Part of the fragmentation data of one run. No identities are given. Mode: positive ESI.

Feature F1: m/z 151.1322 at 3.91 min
ProductMz = 103.054 110.976 120.080 121.087 128.984 134.097 135.104 136.108 148.117 151.129
Rel. Int. = 78 65 130 118 64 504 1000 115 78 284

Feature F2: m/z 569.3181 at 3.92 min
ProductMz = 164.033 205.991 207.929 254.948 338.964 373.192 410.223 432.932 448.237 569.315
Rel. Int. = 91 102 94 85 101 88 85 104 85 1000

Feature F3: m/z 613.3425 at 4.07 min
ProductMz = 189.042 207.003 273.096 302.940 304.177 447.942 462.476 488.529 575.981 613.337
Rel. Int. = 115 120 117 102 112 108 100 118 125 1000

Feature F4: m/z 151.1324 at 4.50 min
ProductMz = 94.067 104.010 120.081 132.000 134.098 134.939 135.104 136.108 148.103 151.131
Rel. Int. = 61 55 104 79 398 77 1000 143 57 231

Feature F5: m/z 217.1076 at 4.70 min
ProductMz = 119.002 136.920 148.002 151.085 157.011 161.001 162.111 164.058 165.089 217.105
Rel. Int. = 111 122 172 109 147 156 136 156 114 1000

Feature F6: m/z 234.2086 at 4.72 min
ProductMz = 101.949 118.089 122.081 128.981 131.001 150.020 168.903 186.184 187.190 234.206
Rel. Int. = 102 97 110 100 130 99 112 397 115 1000

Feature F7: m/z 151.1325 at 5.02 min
ProductMz = 112.005 119.089 120.079 121.087 128.025 132.003 134.097 135.104 136.109 151.131
Rel. Int. = 62 62 181 59 75 102 446 1000 168 336

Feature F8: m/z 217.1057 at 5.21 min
ProductMz = 135.928 154.938 164.112 176.948 179.003 186.096 192.912 200.196 206.090 217.105
Rel. Int. = 118 155 129 127 141 180 120 141 146 1000

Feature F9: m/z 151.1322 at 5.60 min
ProductMz = 91.057 110.009 117.082 120.081 129.042 132.003 134.096 135.104 136.108 151.131
Rel. Int. = 50 49 49 117 48 97 457 1000 97 220

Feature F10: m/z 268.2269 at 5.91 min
ProductMz = 130.953 131.005 172.048 208.073 222.974 223.023 225.160 226.956 261.066 268.224
Rel. Int. = 92 102 99 104 84 89 96 104 82 1000

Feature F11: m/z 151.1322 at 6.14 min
ProductMz = 106.067 117.003 120.081 121.086 132.001 134.096 135.104 136.108 151.132
Rel. Int. = 61 48 139 84 42 270 1000 97 354

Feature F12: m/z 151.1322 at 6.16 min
ProductMz = 120.080 132.084 134.096 135.104 136.110 151.131
Rel. Int. = 108 45 415 1000 149 208

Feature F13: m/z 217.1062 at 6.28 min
ProductMz = 93.068 127.007 128.984 145.968 148.999 174.989 178.912 193.008 209.980 217.104
Rel. Int. = 72 90 103 109 127 92 76 88 113 1000

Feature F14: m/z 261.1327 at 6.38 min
ProductMz = 133.988 162.936 169.004 180.944 181.941 197.939 227.961 240.028 248.823 261.130
Rel. Int. = 166 125 98 102 130 119 98 113 140 1000

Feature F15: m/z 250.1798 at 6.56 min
ProductMz = 130.937 133.970 139.971 149.908 174.949 178.035 190.086 195.066 241.956 250.178
Rel. Int. = 96 107 124 115 122 105 94 100 100 1000

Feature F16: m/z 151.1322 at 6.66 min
ProductMz = 120.079 134.096 135.104 136.107 137.110 151.130
Rel. Int. = 105 363 1000 97 43 298

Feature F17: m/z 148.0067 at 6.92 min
ProductMz = 106.003 107.084 120.080 122.021 124.016 132.003 134.098 135.104
Rel. Int. = 60 43 74 43 43 62 341 1000

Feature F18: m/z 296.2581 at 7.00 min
ProductMz = 121.100 151.975 189.974 195.948 197.066 200.022 229.894 257.246 282.051 296.256
Rel. Int. = 74 76 86 98 109 81 74 137 84 1000

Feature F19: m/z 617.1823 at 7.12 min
ProductMz = 220.121 269.928 337.266 352.942 393.961 405.961 546.037 558.177 592.137 602.057
Rel. Int. = 781 781 890 781 1000 849 904 808 767 822

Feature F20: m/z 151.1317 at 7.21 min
ProductMz = 120.083 134.096 135.104 136.106 151.131
Rel. Int. = 110 340 1000 140 205

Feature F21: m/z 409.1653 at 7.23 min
ProductMz = 184.987 192.973 277.995 289.107 320.945 333.992 342.244 358.990 364.011 409.161
Rel. Int. = 91 98 84 84 90 85 110 84 98 1000

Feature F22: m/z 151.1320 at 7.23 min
ProductMz = 120.081 132.002 134.096 135.105 136.107 151.130
Rel. Int. = 146 46 270 1000 87 165

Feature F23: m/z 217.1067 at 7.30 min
ProductMz = 117.924 131.973 144.055 156.167 158.929 165.003 174.132 175.996 178.990 217.103
Rel. Int. = 104 106 83 98 112 96 109 81 84 1000

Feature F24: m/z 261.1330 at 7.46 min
ProductMz = 95.085 116.055 145.099 180.000 215.154 217.997 227.997 228.945 239.094 261.129
Rel. Int. = 117 109 127 119 107 109 117 133 113 1000

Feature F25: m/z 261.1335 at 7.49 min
ProductMz = 127.005 151.034 160.948 187.045 206.960 217.035 219.116 231.279 237.206 261.133
Rel. Int. = 95 109 108 109 111 99 115 118 101 1000

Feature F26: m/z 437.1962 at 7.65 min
ProductMz = 160.920 250.978 264.013 303.990 383.010 394.064 396.680 413.486 435.229 437.191
Rel. Int. = 145 130 135 128 130 137 161 125 133 1000

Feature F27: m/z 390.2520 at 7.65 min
ProductMz = 119.087 147.069 149.025 167.039 182.022 214.124 217.959 357.246 372.255 390.250
Rel. Int. = 133 153 180 133 133 153 135 140 147 1000

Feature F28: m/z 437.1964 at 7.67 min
ProductMz = 52.983 175.007 202.960 230.097 291.046 354.157 387.996 391.052 429.448 437.193
Rel. Int. = 60 62 71 77 63 63 73 60 62 1000

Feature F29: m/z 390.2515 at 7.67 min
ProductMz = 121.010 146.066 158.962 167.036 251.073 261.987 305.025 329.982 349.004 390.248
Rel. Int. = 104 198 104 219 148 111 106 109 109 1000

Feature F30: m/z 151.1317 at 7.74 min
ProductMz = 120.082 134.096 135.105 136.109 151.131
Rel. Int. = 107 394 1000 84 165

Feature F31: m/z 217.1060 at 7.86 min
ProductMz = 108.992 124.041 129.989 136.925 159.090 163.104 174.989 192.992 193.955 217.105
Rel. Int. = 97 121 123 70 97 96 68 101 77 1000

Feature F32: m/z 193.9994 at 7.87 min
ProductMz = 95.049 105.013 121.028 123.079 128.018 149.060 165.007 167.070 168.071 176.102
Rel. Int. = 245 141 414 106 118 337 137 1000 159 125

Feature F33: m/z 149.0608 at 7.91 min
ProductMz = 106.002 120.082 134.097 135.104 136.107
Rel. Int. = 51 140 371 1000 96

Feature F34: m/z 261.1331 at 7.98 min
ProductMz = 143.085 147.066 171.010 174.918 179.973 186.077 203.139 231.091 254.052 261.132
Rel. Int. = 117 110 137 110 140 122 239 117 122 1000

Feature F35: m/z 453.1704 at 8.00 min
ProductMz = 130.999 224.951 253.010 280.023 281.030 293.005 359.239 421.481 431.505 453.169
Rel. Int. = 62 59 72 62 61 59 77 71 65 1000

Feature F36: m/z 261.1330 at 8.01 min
ProductMz = 126.942 156.993 159.062 161.062 201.992 203.142 220.934 222.180 230.961 261.129
Rel. Int. = 130 143 125 128 130 228 123 125 132 1000

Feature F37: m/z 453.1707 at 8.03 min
ProductMz = 169.968 214.022 215.928 280.027 298.043 300.036 303.872 400.188 422.466 453.166
Rel. Int. = 87 95 80 175 83 78 89 81 101 1000

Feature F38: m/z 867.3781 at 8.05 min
ProductMz = 305.171 311.848 453.166 454.175 455.167 507.869 546.949 553.892 586.378 738.713
Rel. Int. = 106 91 1000 133 142 95 93 91 120 93

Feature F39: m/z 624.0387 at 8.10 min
ProductMz = 393.969 477.989 540.006 622.029
Rel. Int. = 49 47 105 1000

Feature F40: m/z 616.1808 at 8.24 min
ProductMz = 247.012 368.268 450.009 460.915 498.141 557.164 558.165 559.164 614.178 616.172
Rel. Int. = 81 75 82 78 147 552 211 131 93 1000

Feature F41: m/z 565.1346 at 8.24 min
ProductMz = 138.128 139.136 140.143 234.035 252.050 279.134 332.043 407.163 420.131 421.134
Rel. Int. = 176 224 1000 167 169 187 180 204 341 187

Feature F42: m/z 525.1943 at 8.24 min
ProductMz = 50.056 96.081 139.135 140.143 172.114 252.093 274.090 275.093 276.090 286.905
Rel. Int. = 70 106 268 124 107 95 1000 100 103 63

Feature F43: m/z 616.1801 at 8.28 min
ProductMz = 159.120 498.147 499.166 555.168 557.162 558.164 559.136 559.170 614.180 616.177
Rel. Int. = 49 123 81 78 676 206 70 79 175 1000

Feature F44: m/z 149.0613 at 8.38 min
ProductMz = 105.035 120.081 134.096 135.104 136.109 149.060
Rel. Int. = 54 60 166 1000 51 117

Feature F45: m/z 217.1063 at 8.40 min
ProductMz = 105.034 117.005 128.988 157.011 160.991 179.002 181.099 197.011 215.095 217.105
Rel. Int. = 297 124 114 105 222 310 114 183 100 1000

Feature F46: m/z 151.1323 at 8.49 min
ProductMz = 120.082 134.097 135.104 136.106 148.108 151.130
Rel. Int. = 112 387 1000 221 47 275

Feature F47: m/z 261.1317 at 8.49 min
ProductMz = 129.074 133.105 176.903 203.144 218.974 220.937 232.102 246.159 249.172 261.130
Rel. Int. = 96 88 76 88 101 76 69 65 95 1000

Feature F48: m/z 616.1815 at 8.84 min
ProductMz = 260.083 418.918 428.974 498.151 540.009 555.169 557.163 558.170 567.060 614.161
Rel. Int. = 133 122 120 234 120 206 1000 165 131 137

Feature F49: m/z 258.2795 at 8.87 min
ProductMz = 112.997 140.913 169.108 172.965 175.039 181.094 184.952 203.936 204.910 258.280
Rel. Int. = 309 242 220 280 263 237 220 254 246 1000

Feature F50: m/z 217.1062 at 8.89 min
ProductMz = 97.988 119.061 133.917 174.995 178.120 179.936 190.050 204.928 214.019 217.105
Rel. Int. = 54 81 61 77 104 72 93 110 75 1000

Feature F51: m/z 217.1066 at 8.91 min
ProductMz = 117.973 128.988 131.001 140.967 146.994 156.079 175.039 203.147 215.013 217.104
Rel. Int. = 130 85 88 93 214 130 86 80 102 1000

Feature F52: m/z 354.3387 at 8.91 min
ProductMz = 112.076 118.088 119.087 156.886 161.001 184.071 191.995 212.947 311.194 354.336
Rel. Int. = 112 112 118 125 133 114 136 122 112 1000

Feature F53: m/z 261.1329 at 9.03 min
ProductMz = 101.980 186.917 188.919 219.136 220.115 222.178 236.936 245.149 259.286 261.130
Rel. Int. = 94 63 89 78 58 103 76 69 76 1000

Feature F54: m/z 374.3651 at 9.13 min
ProductMz = 102.093 150.111 287.978 312.105 312.328 313.323 325.037 335.152 372.339 374.363
Rel. Int. = 124 143 141 116 265 114 139 120 128 1000

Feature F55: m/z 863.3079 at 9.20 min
ProductMz = 242.282 243.291 244.037 421.003 555.021 593.881 622.026 623.036 624.037 719.833
Rel. Int. = 1000 92 60 61 87 68 841 263 83 64

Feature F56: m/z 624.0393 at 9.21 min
ProductMz = 393.969 413.973 455.990 475.998 477.989 540.006 558.014 622.029
Rel. Int. = 44 70 65 44 80 111 75 1000

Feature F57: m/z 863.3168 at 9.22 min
ProductMz = 242.284 475.995 477.983 532.010 553.471 559.033 622.028 623.027 624.030 681.860
Rel. Int. = 1000 76 104 88 70 84 929 400 73 74

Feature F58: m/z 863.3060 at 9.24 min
ProductMz = 242.283 243.282 260.876 477.999 487.316 553.016 622.028 623.035 712.823 813.046
Rel. Int. = 684 123 110 91 98 100 1000 184 103 88

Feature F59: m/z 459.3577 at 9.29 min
ProductMz = 124.002 182.995 194.896 246.900 278.254 325.123 372.159 421.460 447.488 459.355
Rel. Int. = 112 107 94 99 112 92 105 97 97 1000

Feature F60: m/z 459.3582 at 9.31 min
ProductMz = 116.068 192.978 251.127 302.303 419.252 430.860 441.835 456.789 457.277 459.352
Rel. Int. = 126 143 102 103 112 116 129 116 1000 483

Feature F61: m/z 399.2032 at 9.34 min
ProductMz = 116.072 205.956 268.994 276.947 303.206 328.011 360.005 377.998 378.040 399.200
Rel. Int. = 101 134 145 107 110 129 103 138 140 1000

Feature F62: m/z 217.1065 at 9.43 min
ProductMz = 97.990 115.991 146.093 166.078 174.998 187.088 192.133 199.173 209.974 217.105
Rel. Int. = 83 63 88 92 76 91 78 87 78 1000

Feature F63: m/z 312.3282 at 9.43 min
ProductMz = 177.162 185.030 194.946 195.004 229.077 229.110 248.933 268.293 279.058 312.326
Rel. Int. = 68 64 84 67 68 75 88 82 81 1000

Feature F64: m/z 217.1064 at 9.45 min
ProductMz = 129.960 167.026 171.086 174.121 174.992 177.041 185.131 189.009 215.133 217.105
Rel. Int. = 90 74 84 75 94 74 91 79 84 1000

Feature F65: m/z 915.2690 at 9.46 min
ProductMz = 179.021 294.241 295.243 465.031 631.828 644.015 662.875 664.798 845.297 853.620
Rel. Int. = 103 1000 331 138 120 463 122 124 119 115

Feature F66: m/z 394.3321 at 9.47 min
ProductMz = 184.071 241.056 244.871 253.941 291.100 294.243 316.214 357.020 380.269 394.328
Rel. Int. = 103 115 110 117 106 123 104 141 152 1000

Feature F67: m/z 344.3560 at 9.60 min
ProductMz = 105.032 106.037 163.075 164.079 184.068 221.120 287.988 339.078 342.269 344.352
Rel. Int. = 556 43 1000 87 44 42 42 43 44 228

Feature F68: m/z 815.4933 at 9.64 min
ProductMz = 181.075 184.073 185.078 315.012 745.783 769.933 812.683 813.709 813.843 815.482
Rel. Int. = 75 1000 141 84 78 111 87 89 80 193

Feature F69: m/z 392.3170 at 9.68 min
ProductMz = 112.993 149.024 248.936 287.954 292.949 325.927 331.121 377.778 381.259 392.311
Rel. Int. = 117 122 117 133 109 115 132 150 130 1000

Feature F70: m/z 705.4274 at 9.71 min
ProductMz = 184.072 365.135 366.138 705.419
Rel. Int. = 46 1000 146 142

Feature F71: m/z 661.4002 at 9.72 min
ProductMz = 102.067 121.065 143.056 265.162 360.213 365.135 555.903 557.744 581.996 661.392
Rel. Int. = 183 142 138 151 158 278 153 190 138 1000

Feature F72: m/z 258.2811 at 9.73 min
ProductMz = 93.071 126.973 133.050 156.892 168.979 220.940 230.121 231.042 237.025 256.300
Rel. Int. = 234 250 234 227 227 328 274 238 227 1000

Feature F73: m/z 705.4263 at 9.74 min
ProductMz = 184.075 253.130 365.136 366.144 388.278 408.310 564.535 661.902 668.832 705.424
Rel. Int. = 324 156 918 257 195 216 245 214 161 1000

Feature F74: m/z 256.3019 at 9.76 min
ProductMz = 136.007 152.945 155.953 158.927 165.161 192.006 202.127 211.170 214.221 214.917
Rel. Int. = 881 717 702 642 1000 836 896 672 851 896

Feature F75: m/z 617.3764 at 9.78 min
ProductMz = 269.928 331.946 353.143 419.721 420.970 457.975 540.007 557.160 558.169 617.370
Rel. Int. = 257 294 249 245 249 272 328 468 339 1000

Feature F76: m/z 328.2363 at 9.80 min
ProductMz = 121.011 128.061 237.101 251.070 254.243 285.185 285.288 303.180 326.167 328.234
Rel. Int. = 248 278 239 278 239 269 408 317 435 1000

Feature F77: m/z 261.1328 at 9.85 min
ProductMz = 97.992 159.914 174.978 221.973 227.079 235.120 246.106 258.279 259.282 261.131
Rel. Int. = 59 55 53 59 66 54 64 57 141 1000

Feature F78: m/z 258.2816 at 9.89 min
ProductMz = 130.076 145.915 165.958 173.151 187.145 197.035 223.167 256.265 256.298 258.278
Rel. Int. = 112 107 117 101 119 115 91 86 208 1000

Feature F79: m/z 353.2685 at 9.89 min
ProductMz = 184.077 196.212 219.944 242.898 285.000 312.326 317.025 331.308 336.345 353.267
Rel. Int. = 89 80 62 81 70 70 67 84 107 1000

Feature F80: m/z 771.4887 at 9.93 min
ProductMz = 133.089 233.074 259.128 411.938 420.187 474.841 487.404 577.129 741.382 771.491
Rel. Int. = 137 117 117 117 132 115 117 152 137 1000

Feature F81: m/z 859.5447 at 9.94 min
ProductMz = 226.953 270.985 503.988 574.965 602.008 619.770 631.418 675.643 683.868 859.537
Rel. Int. = 113 146 115 126 124 113 117 126 153 1000

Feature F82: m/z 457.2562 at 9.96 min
ProductMz = 150.087 178.120 189.045 192.140 221.173 236.163 285.136 288.042 317.074 457.251
Rel. Int. = 132 156 121 126 230 194 382 110 121 1000

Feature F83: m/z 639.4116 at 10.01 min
ProductMz = 133.087 135.004 156.077 271.153 327.226 370.250 380.894 417.482 560.054 639.408
Rel. Int. = 68 57 62 85 144 69 59 61 72 1000

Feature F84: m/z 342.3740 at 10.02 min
ProductMz = 163.076 170.922 174.188 184.200 184.998 227.148 243.171 302.957 337.189 342.372
Rel. Int. = 90 84 78 82 89 89 84 99 77 1000

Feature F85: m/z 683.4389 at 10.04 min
ProductMz = 135.006 150.106 327.231 328.233 380.348 381.351 448.874 451.987 620.385 683.433
Rel. Int. = 40 42 379 120 188 54 35 38 40 1000

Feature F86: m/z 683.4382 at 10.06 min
ProductMz = 327.229 328.230 342.933 371.269 380.347 381.361 450.879 581.785 681.469 683.432
Rel. Int. = 297 110 33 32 225 49 30 33 32 1000

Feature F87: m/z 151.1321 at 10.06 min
ProductMz = 120.080 134.097 135.104 136.107 151.132
Rel. Int. = 66 410 1000 133 387

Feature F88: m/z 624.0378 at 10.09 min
ProductMz = 393.970 413.973 415.972 475.993 477.988 540.003 558.017 622.029
Rel. Int. = 47 45 47 61 58 144 43 1000

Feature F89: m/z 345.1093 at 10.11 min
ProductMz = 156.138 209.983 231.257 235.954 267.889 303.078 303.272 343.044 343.221 343.378
Rel. Int. = 726 516 516 452 452 484 460 556 443 1000

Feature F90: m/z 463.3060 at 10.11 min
ProductMz = 156.071 175.957 183.097 309.074 377.189 416.710 421.832 428.311 440.840 463.303
Rel. Int. = 153 99 92 124 96 96 92 145 130 1000

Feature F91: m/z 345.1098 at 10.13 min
ProductMz = 105.036 140.922 156.139 163.078 176.892 236.973 256.144 289.199 312.227 345.106
Rel. Int. = 23 25 152 44 23 24 22 25 30 1000

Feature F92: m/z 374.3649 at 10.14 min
ProductMz = 199.179 262.944 283.956 311.954 326.344 327.348 342.031 348.970 353.951 374.364
Rel. Int. = 107 138 136 116 145 225 170 130 147 1000

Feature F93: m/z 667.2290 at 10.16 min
ProductMz = 156.139 156.164 244.084 343.222 344.229 345.106 345.240 346.110 347.102 474.963
Rel. Int. = 116 44 49 51 62 1000 44 261 149 48

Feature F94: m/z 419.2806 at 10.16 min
ProductMz = 127.039 184.073 222.015 266.110 274.232 345.111 373.770 390.950 401.060 419.276
Rel. Int. = 60 94 58 71 72 58 60 65 60 1000

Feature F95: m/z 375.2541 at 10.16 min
ProductMz = 162.944 233.168 251.932 261.929 277.229 311.184 333.145 345.725 361.112 375.250
Rel. Int. = 103 100 98 105 146 117 126 123 125 1000

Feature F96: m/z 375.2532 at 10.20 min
ProductMz = 194.003 258.907 272.971 295.203 315.754 317.085 326.336 330.101 338.261 375.251
Rel. Int. = 78 73 65 78 82 82 82 61 67 1000

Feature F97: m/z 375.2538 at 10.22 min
ProductMz = 135.005 158.092 207.981 249.087 322.073 327.342 335.904 337.230 373.226 375.251
Rel. Int. = 65 65 66 62 67 110 77 69 66 1000

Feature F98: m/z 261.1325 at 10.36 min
ProductMz = 146.946 172.121 185.106 204.099 204.927 215.101 229.126 249.138 259.288 261.130
Rel. Int. = 82 89 62 113 68 84 71 77 130 1000

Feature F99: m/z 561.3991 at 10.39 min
ProductMz = 113.071 167.992 172.084 322.855 359.024 414.823 440.806 442.061 491.548 561.395
Rel. Int. = 112 127 118 143 118 152 124 171 150 1000

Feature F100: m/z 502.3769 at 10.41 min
ProductMz = 170.018 180.965 200.200 201.209 321.976 366.343 397.192 402.988 458.194 502.375
Rel. Int. = 58 60 691 120 74 78 61 60 64 1000

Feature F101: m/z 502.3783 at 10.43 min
ProductMz = 102.091 200.200 201.203 502.373
Rel. Int. = 73 845 146 1000

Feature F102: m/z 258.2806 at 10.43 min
ProductMz = 193.964 194.968 199.969 211.989 215.098 220.964 232.989 240.269 254.103 258.280
Rel. Int. = 105 104 96 129 98 78 111 102 82 1000

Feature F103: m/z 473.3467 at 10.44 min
ProductMz = 173.074 200.952 278.955 299.851 359.813 381.058 385.276 434.346 470.294 473.342
Rel. Int. = 157 150 146 162 160 141 157 146 138 1000

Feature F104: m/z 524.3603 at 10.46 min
ProductMz = 149.137 172.118 181.094 206.102 206.122 256.861 311.321 494.327 522.600 524.354
Rel. Int. = 91 91 110 131 106 100 147 118 154 1000

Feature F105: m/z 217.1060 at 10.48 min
ProductMz = 125.989 128.982 134.946 171.946 174.983 186.126 189.130 189.150 215.116 217.104
Rel. Int. = 74 69 71 85 109 85 86 79 72 1000

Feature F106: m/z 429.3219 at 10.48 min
ProductMz = 135.122 156.966 158.995 198.965 281.133 309.281 311.294 423.289 427.336 429.318
Rel. Int. = 133 104 104 113 106 106 427 123 102 1000

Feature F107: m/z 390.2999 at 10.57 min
ProductMz = 129.989 160.958 255.050 314.824 329.241 347.114 349.009 350.411 372.263 390.296
Rel. Int. = 68 81 79 69 109 71 73 74 88 1000

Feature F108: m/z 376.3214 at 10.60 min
ProductMz = 135.001 172.109 185.017 210.953 321.248 329.238 334.189 346.940 361.067 376.319
Rel. Int. = 103 122 93 118 111 101 95 124 177 1000

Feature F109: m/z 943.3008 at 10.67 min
ProductMz = 322.272 322.330 323.275 324.268 335.088 470.951 616.174 644.009 645.013 752.724
Rel. Int. = 1000 56 356 60 93 55 62 214 187 68

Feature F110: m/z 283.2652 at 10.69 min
ProductMz = 95.091 98.097 133.080 175.108 177.110 181.110 220.967 268.299 270.112 283.262
Rel. Int. = 165 171 171 171 180 180 215 187 209 1000

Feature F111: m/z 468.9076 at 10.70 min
ProductMz = 173.077 282.280 308.226 319.263 326.238 328.267 338.235 339.237 356.249 468.904
Rel. Int. = 135 183 228 260 215 99 341 104 142 1000

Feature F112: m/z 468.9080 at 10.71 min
ProductMz = 282.278 319.263 319.767 326.233 328.267 328.769 338.234 344.245 356.245 468.903
Rel. Int. = 138 252 122 83 65 118 218 87 91 1000

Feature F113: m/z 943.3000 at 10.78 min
ProductMz = 322.227 322.272 323.276 324.276 325.206 644.011 715.866 918.997
Rel. Int. = 45 1000 142 41 46 182 46 43

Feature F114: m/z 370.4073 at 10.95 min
ProductMz = 147.064 202.207 214.982 230.248 231.251 311.054 338.990 349.001 368.357 370.404
Rel. Int. = 148 148 144 216 144 194 139 132 139 1000

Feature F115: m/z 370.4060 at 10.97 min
ProductMz = 123.114 172.123 199.221 230.242 253.076 263.154 310.366 310.987 312.020 370.404
Rel. Int. = 119 83 88 78 79 74 93 79 73 1000

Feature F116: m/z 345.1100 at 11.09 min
ProductMz = 124.996 156.139 173.135 252.985 264.269 286.834 288.201 299.252 332.020 345.106
Rel. Int. = 32 198 31 28 24 28 26 40 30 1000

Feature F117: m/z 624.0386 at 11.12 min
ProductMz = 353.954 393.970 415.968 455.986 475.993 477.988 540.006 541.006 558.015 622.030
Rel. Int. = 45 71 69 61 44 72 226 49 90 1000

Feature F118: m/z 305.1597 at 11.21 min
ProductMz = 112.988 151.019 168.095 188.960 243.208 267.158 285.179 289.253 303.241 305.156
Rel. Int. = 143 145 106 161 171 117 99 115 97 1000

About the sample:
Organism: Streptococcus gordonii
Mass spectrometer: maXis
Material: biofilm extract
Data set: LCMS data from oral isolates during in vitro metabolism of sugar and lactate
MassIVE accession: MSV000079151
